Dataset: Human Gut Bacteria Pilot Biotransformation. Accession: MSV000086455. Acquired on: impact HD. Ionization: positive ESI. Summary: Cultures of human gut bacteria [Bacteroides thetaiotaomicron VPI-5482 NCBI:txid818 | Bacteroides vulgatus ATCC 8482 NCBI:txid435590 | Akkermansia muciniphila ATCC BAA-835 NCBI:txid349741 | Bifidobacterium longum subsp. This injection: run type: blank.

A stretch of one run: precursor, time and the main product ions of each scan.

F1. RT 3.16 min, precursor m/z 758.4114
344.1678:999 588.3019:310 227.0755:224 245.1038:179 345.1705:152 268.1449:128 217.1066:127 491.2472:120 589.3057:90 199.0771:76 758.4122:69 471.2212:64 316.1481:56 229.0919:53

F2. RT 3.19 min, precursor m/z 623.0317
623.0319:999 540.0026:819 477.9834:296 558.0138:272 475.9887:170 393.9603:146 455.9788:131 413.9676:120 415.9637:117 541.0046:101 331.9382:76 351.9455:64 457.9763:46 289.9253:42

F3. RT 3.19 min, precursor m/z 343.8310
110.0234:999 129.0601:339 70.0063:294 214.1031:275 120.0372:270 130.0443:266 84.0267:222 163.0392:217 240.1043:200 244.1409:200 229.1299:188 104.9855:181 226.1288:170 155.0466:165

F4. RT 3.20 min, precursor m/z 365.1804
363.1662:999 365.1791:339 129.0597:250 277.1220:239 86.0411:200 70.0059:183 84.0265:181 279.1334:176 307.1320:136 265.0826:129 166.0264:115 265.1158:111 110.0235:108 197.1339:104

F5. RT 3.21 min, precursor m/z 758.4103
344.1680:999 588.3007:418 227.0764:342 589.3031:194 217.1055:194 245.1050:172 758.4133:149 268.1439:137 120.0373:121 70.0075:104 397.1799:102 272.1046:99 345.1707:97 169.0631:92

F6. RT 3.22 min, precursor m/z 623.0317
623.0320:999 540.0027:802 477.9836:299 558.0137:294 475.9874:173 393.9600:172 455.9804:140 413.9670:109 415.9633:97 541.0067:97 331.9386:66 351.9476:61 559.0148:47 457.9761:47

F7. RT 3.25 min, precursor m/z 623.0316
623.0320:999 540.0024:795 477.9834:305 558.0143:271 475.9874:179 455.9799:153 393.9601:152 415.9633:116 413.9666:97 541.0053:95 331.9378:86 351.9453:68 289.9244:52 457.9774:45

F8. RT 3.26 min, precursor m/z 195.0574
138.0255:999 110.0241:274 195.0576:210 150.9318:135 122.9988:93 83.0051:74 139.0303:61 132.9158:45

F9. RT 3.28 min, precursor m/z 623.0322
623.0322:999 540.0029:851 477.9837:317 558.0151:293 475.9880:185 393.9603:138 455.9795:128 413.9692:107 415.9635:102 331.9382:96 541.0070:93 351.9460:69 289.9237:58 457.9789:41

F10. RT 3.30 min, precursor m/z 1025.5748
827.4371:999 781.4650:518 828.4369:472 1025.5712:405 583.3219:384 782.4675:222 829.4402:129 584.3224:108 653.4051:101 455.2579:97 373.1587:82 810.4112:72 622.0312:71 342.1690:64

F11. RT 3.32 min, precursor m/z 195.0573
138.0257:999 110.0239:298 195.0583:244 122.9978:155 83.0053:82 150.9314:82 139.0286:66 189.0126:45

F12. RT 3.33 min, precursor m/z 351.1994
349.1844:999 351.1997:513 333.1900:181 110.0238:173 120.0394:158 70.0061:132 129.0587:128 170.9809:126 209.0505:124 111.0325:104 86.0431:97 231.0962:94 183.1169:93 289.1165:92
